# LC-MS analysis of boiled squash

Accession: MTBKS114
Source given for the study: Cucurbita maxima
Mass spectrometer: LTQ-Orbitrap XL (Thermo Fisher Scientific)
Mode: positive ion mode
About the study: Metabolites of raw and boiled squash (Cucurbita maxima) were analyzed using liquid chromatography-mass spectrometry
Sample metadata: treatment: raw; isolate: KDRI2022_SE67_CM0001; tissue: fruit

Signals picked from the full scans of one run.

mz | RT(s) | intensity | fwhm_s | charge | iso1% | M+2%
638.606 | 321 | 1.2e6 | 7 | - | - | -
722.567 | 321 | 1.1e6 | 7 | - | - | -
472.681 | 321 | 8.9e5 | 6 | - | - | -
806.529 | 321 | 8.4e5 | 7 | 1 | 24 | 79
724.565 | 321 | 8.3e5 | 7 | - | - | -
640.603 | 321 | 7.0e5 | 7 | - | - | -
548.688 | 323 | 2.0e6 | 9 | 1 | 13 | 55
632.649 | 323 | 1.3e6 | 10 | 1 | 10 | 62
716.611 | 323 | 1.0e6 | 10 | 1 | 18 | 70
800.572 | 324 | 8.4e5 | 10 | 1 | 28 | 73
122.925 | 327 | 3.0e7 | 9 | 1 | 1 | 17
542.731 | 328 | 6.2e6 | 10 | 1 | 7 | 48
626.693 | 328 | 3.0e6 | 10 | 1 | 9 | 55
710.654 | 328 | 2.6e6 | 10 | 1 | 17 | 63
794.616 | 328 | 2.1e6 | 9 | 1 | 28 | 80
878.577 | 328 | 1.6e6 | 10 | 1 | 38 | 92
962.539 | 328 | 1.1e6 | 9 | 1 | 37 | 94
336.949 | 328 | 8.5e5 | 7 | - | - | -
1046.500 | 328 | 7.0e5 | 9 | 1 | 52 | 106
290.847 | 330 | 1.8e7 | 12 | 1 | 3 | 29
206.886 | 330 | 1.7e7 | 12 | 1 | 2 | 21
458.770 | 330 | 6.1e6 | 10 | 1 | 5 | 42
374.808 | 330 | 4.3e6 | 12 | 1 | 5 | 34
548.697 | 331 | 1.3e6 | 4 | - | - | -
122.925 | 333 | 3.7e7 | 16 | 1 | 1 | 16
189.160 | 333 | 1.3e7 | 7 | 1 | 10 | -
212.852 | 333 | 4.4e6 | 6 | - | - | -
251.031 | 333 | 4.0e6 | 4 | - | - | -
296.813 | 333 | 2.8e6 | 6 | - | - | -
380.774 | 333 | 2.3e6 | 6 | - | - | -
334.992 | 333 | 2.3e6 | 6 | - | - | -
418.953 | 333 | 1.6e6 | 6 | - | - | -
464.736 | 333 | 1.5e6 | 4 | - | - | -
502.915 | 333 | 1.1e6 | 6 | - | - | -
586.876 | 333 | 1.1e6 | 4 | - | - | -
214.850 | 333 | 8.3e5 | 7 | - | - | -
298.811 | 333 | 7.9e5 | 6 | - | - | -
382.773 | 333 | 7.9e5 | 6 | - | - | -
670.837 | 333 | 7.7e5 | 4 | - | - | -
227.116 | 333 | 7.0e5 | 7 | - | - | -
175.119 | 334 | 7.0e7 | 7 | 1 | 6 | -
213.075 | 334 | 1.1e7 | 6 | 1 | 7 | 6
134.081 | 334 | 3.1e6 | 6 | - | - | -
349.008 | 334 | 2.1e6 | 6 | - | - | -
123.594 | 334 | 1.7e6 | 6 | - | - | -
386.963 | 334 | 1.2e6 | 6 | - | - | -
176.116 | 334 | 9.6e5 | 6 | - | - | -
246.181 | 334 | 8.3e5 | 6 | 1 | 10 | -
174.896 | 336 | 4.7e6 | 7 | - | - | -
311.052 | 336 | 2.1e6 | 6 | - | - | -
310.829 | 336 | 1.2e6 | 6 | - | - | -
517.012 | 337 | 2.1e6 | 6 | 1 | 13 | 14
266.160 | 337 | 1.1e6 | 6 | 1 | 10 | -
381.079 | 339 | 1.7e7 | 7 | 1 | 14 | 7
543.132 | 339 | 3.7e6 | 7 | 1 | 20 | 6
723.196 | 339 | 2.7e6 | 7 | 1 | 25 | 4
265.112 | 339 | 1.3e6 | 4 | 1 | 8 | -
203.103 | 339 | 1.2e6 | 7 | 1 | 8 | -
134.045 | 339 | 9.6e5 | 6 | - | - | -
304.150 | 339 | 9.3e5 | 7 | 1 | 12 | -
448.166 | 340 | 3.5e6 | 6 | 1 | 16 | -
171.017 | 340 | 3.5e6 | 6 | 1 | 4 | 6
520.187 | 340 | 3.0e6 | 6 | 1 | 21 | 4
147.076 | 340 | 1.6e6 | 6 | - | - | -
225.087 | 340 | 1.5e6 | 7 | 1 | 8 | -
219.026 | 340 | 9.2e5 | 9 | 1 | 6 | 8
513.133 | 340 | 8.6e5 | 7 | 1 | 13 | -
388.181 | 340 | 8.1e5 | 10 | 1 | 12 | -
343.123 | 340 | 8.0e5 | 9 | 1 | 12 | -
475.177 | 342 | 1.3e7 | 7 | 1 | 18 | 2
268.139 | 342 | 1.2e7 | 7 | 1 | 10 | 1
106.050 | 342 | 9.0e6 | 6 | 1 | 2 | -
106.086 | 342 | 5.2e6 | 4 | 1 | 6 | -
399.144 | 342 | 2.0e6 | 7 | 1 | 16 | -
705.185 | 342 | 1.8e6 | 10 | 1 | 25 | 5
637.230 | 342 | 1.6e6 | 6 | 1 | 24 | -
133.061 | 343 | 8.5e7 | 7 | 1 | 5 | 1
134.064 | 343 | 3.7e6 | 4 | 1 | 15 | 11
799.283 | 343 | 3.2e6 | 6 | - | - | -
265.114 | 343 | 1.1e6 | 6 | - | - | -
393.090 | 343 | 9.7e5 | 7 | 1 | 8 | -
120.066 | 343 | 7.9e5 | 4 | - | - | -
476.161 | 345 | 1.1e7 | 7 | 1 | 19 | 3
189.135 | 345 | 7.6e6 | 7 | 1 | 6 | -
800.267 | 345 | 3.3e6 | 7 | 1 | 31 | 9
148.080 | 345 | 2.3e6 | 4 | - | - | -
134.047 | 345 | 8.2e5 | 12 | - | - | -
134.045 | 346 | 8.5e7 | 7 | 1 | 4 | 1
116.034 | 346 | 7.8e6 | 7 | 1 | 2 | -
394.074 | 346 | 9.3e5 | 7 | 1 | 13 | -
120.066 | 348 | 8.5e6 | 5 | - | - | -
105.110 | 348 | 1.6e6 | 5 | 1 | 6 | -
147.076 | 349 | 1.8e8 | 9 | 1 | 0 | 1
130.050 | 349 | 2.4e7 | 10 | 1 | 5 | 1
148.080 | 349 | 9.7e6 | 9 | 1 | 2 | 4
293.145 | 349 | 3.0e6 | 6 | 1 | 8 | -
489.193 | 349 | 2.6e6 | 9 | 1 | 16 | 2
184.073 | 349 | 2.5e6 | 10 | 1 | 3 | -
185.032 | 349 | 1.4e6 | 7 | 1 | 5 | 6
813.299 | 349 | 1.4e6 | 7 | 1 | 33 | 8
148.073 | 349 | 1.3e6 | 6 | 1 | 4 | 29
651.245 | 351 | 3.5e6 | 7 | 1 | 22 | 4
104.109 | 351 | 1.0e6 | 9 | - | - | -
150.076 | 352 | 2.9e7 | 9 | 1 | 5 | 1
120.066 | 352 | 1.9e7 | 7 | 1 | 4 | -
148.060 | 352 | 6.7e6 | 4 | 1 | 20 | -
638.214 | 352 | 2.3e6 | 9 | 1 | 22 | 5
104.107 | 353 | 6.7e7 | 6 | 1 | 6 | -
104.071 | 353 | 1.0e7 | 4 | 1 | 8 | -
543.132 | 353 | 1.8e6 | 9 | 1 | 19 | 6
654.245 | 353 | 1.6e6 | 6 | 1 | 30 | -
624.235 | 353 | 1.2e6 | 6 | 1 | 22 | -
462.182 | 353 | 1.1e6 | 7 | 1 | 17 | -
492.192 | 353 | 8.4e5 | 7 | 1 | 21 | -
120.066 | 355 | 1.6e7 | 9 | 1 | 4 | 1
102.055 | 355 | 2.8e6 | 6 | 1 | 3 | -
314.108 | 355 | 7.6e5 | 7 | - | - | -
132.066 | 355 | 7.4e5 | 9 | - | - | -
252.108 | 355 | 7.3e5 | 7 | - | - | -
104.071 | 356 | 2.3e7 | 6 | 1 | 4 | -
652.229 | 356 | 4.7e6 | 9 | 1 | 26 | -
134.081 | 356 | 1.8e6 | 6 | 1 | 6 | -
394.111 | 356 | 8.0e5 | 7 | 1 | 14 | -
148.060 | 358 | 2.0e8 | 9 | 1 | 5 | 1
130.050 | 358 | 1.7e7 | 9 | 1 | 0 | -
490.176 | 358 | 1.0e7 | 11 | 1 | 20 | 3
258.110 | 358 | 3.1e6 | 9 | 1 | 8 | -
328.124 | 358 | 2.2e6 | 7 | 1 | 9 | -
161.092 | 358 | 1.3e6 | 8 | 1 | 5 | -
130.050 | 359 | 1.5e7 | 6 | 1 | 0 | -
147.077 | 359 | 1.1e7 | 8 | 1 | 1 | -
145.050 | 359 | 1.4e6 | 6 | - | - | -
976.336 | 359 | 1.1e6 | 8 | 1 | 39 | 12
217.082 | 359 | 9.5e5 | 9 | 1 | 7 | -
343.123 | 364 | 1.7e6 | 10 | 1 | 13 | -
166.053 | 364 | 1.5e6 | 8 | - | - | -
183.086 | 364 | 1.2e6 | 8 | 1 | 5 | -
309.129 | 364 | 9.3e5 | 10 | 1 | 11 | -
130.050 | 366 | 3.6e6 | 6 | - | - | -
223.081 | 366 | 7.3e5 | 8 | 1 | 7 | -
325.113 | 370 | 8.3e7 | 11 | 1 | 14 | 2
289.092 | 370 | 5.6e6 | 11 | 1 | 13 | 1
127.039 | 370 | 4.1e6 | 10 | 1 | 5 | -
163.060 | 370 | 3.6e6 | 26 | 1 | 6 | 1
487.166 | 370 | 3.2e6 | 12 | 1 | 19 | 3
649.219 | 370 | 2.6e6 | 9 | 1 | 24 | 6
342.139 | 370 | 2.6e6 | 11 | 1 | 13 | -
271.081 | 370 | 2.2e6 | 11 | 1 | 13 | -
226.128 | 370 | 1.4e6 | 19 | 1 | 9 | -
253.071 | 370 | 1.1e6 | 11 | 1 | 10 | -
370.171 | 370 | 1.1e6 | 11 | 1 | 15 | -
259.081 | 370 | 9.4e5 | 11 | 1 | 10 | -
307.102 | 370 | 8.0e5 | 11 | 1 | 14 | -
504.192 | 370 | 7.9e5 | 9 | 1 | 17 | -
223.060 | 370 | 7.8e5 | 11 | 1 | 12 | -
363.069 | 370 | 7.3e5 | 9 | 1 | 13 | 7
505.176 | 372 | 2.3e6 | 14 | 1 | 19 | 3
118.086 | 372 | 9.0e5 | 6 | - | - | -
325.121 | 372 | 8.3e5 | 11 | 1 | 13 | -
310.113 | 372 | 7.2e5 | 11 | 1 | 11 | -
325.105 | 372 | 7.2e5 | 9 | 1 | 14 | -
145.050 | 374 | 5.5e6 | 23 | 1 | 7 | 1
204.087 | 374 | 4.6e6 | 17 | 1 | 8 | 1
684.256 | 374 | 1.2e6 | 14 | 1 | 26 | 6
127.039 | 375 | 3.2e6 | 15 | 1 | 6 | -
198.097 | 375 | 3.0e6 | 22 | 1 | 6 | 1
180.087 | 375 | 2.5e6 | 17 | 1 | 5 | -
177.062 | 375 | 8.7e5 | 9 | - | - | -
117.055 | 375 | 8.1e5 | 12 | - | - | -
667.229 | 375 | 7.3e5 | 11 | 1 | 28 | -
203.150 | 377 | 3.0e7 | 9 | 1 | 8 | -
235.129 | 377 | 9.1e6 | 9 | 1 | 10 | 1
118.086 | 377 | 5.9e6 | 9 | 1 | 4 | -
219.026 | 377 | 2.9e6 | 29 | 1 | 6 | 7
146.081 | 377 | 1.3e6 | 7 | 1 | 5 | -
321.104 | 377 | 7.4e5 | 7 | 1 | 10 | -
191.103 | 378 | 5.7e6 | 7 | 1 | 8 | -
430.192 | 378 | 1.2e6 | 7 | 1 | 16 | -
129.066 | 380 | 4.5e6 | 6 | 1 | 5 | -
153.076 | 380 | 2.8e6 | 12 | 1 | 5 | -
222.097 | 380 | 2.2e6 | 10 | 1 | 8 | -
353.084 | 380 | 7.6e5 | 7 | - | - | -
134.081 | 381 | 2.5e6 | 6 | 1 | 5 | -
332.155 | 381 | 1.2e6 | 7 | 1 | 9 | -
315.129 | 381 | 1.1e6 | 7 | 1 | 12 | -
135.065 | 381 | 7.5e5 | 12 | - | - | -
360.150 | 382 | 1.2e7 | 41 | 1 | 13 | 2
381.079 | 382 | 5.0e6 | 39 | 1 | 12 | 6
702.266 | 382 | 1.8e6 | 12 | 1 | 25 | 7
161.092 | 382 | 1.8e6 | 7 | - | - | -
116.071 | 382 | 1.3e6 | 4 | - | - | -
723.196 | 382 | 7.8e5 | 9 | 1 | 27 | -
522.203 | 384 | 2.3e6 | 18 | 1 | 18 | -
1044.383 | 384 | 1.1e6 | 25 | 1 | 40 | -
160.097 | 384 | 7.4e5 | 4 | - | - | -
685.240 | 385 | 9.0e5 | 13 | 1 | 28 | 6
173.092 | 387 | 4.4e6 | 8 | - | - | -
145.050 | 387 | 3.1e6 | 9 | - | - | -
343.123 | 387 | 2.8e6 | 18 | 1 | 13 | 2
667.229 | 387 | 7.9e5 | 9 | - | - | -
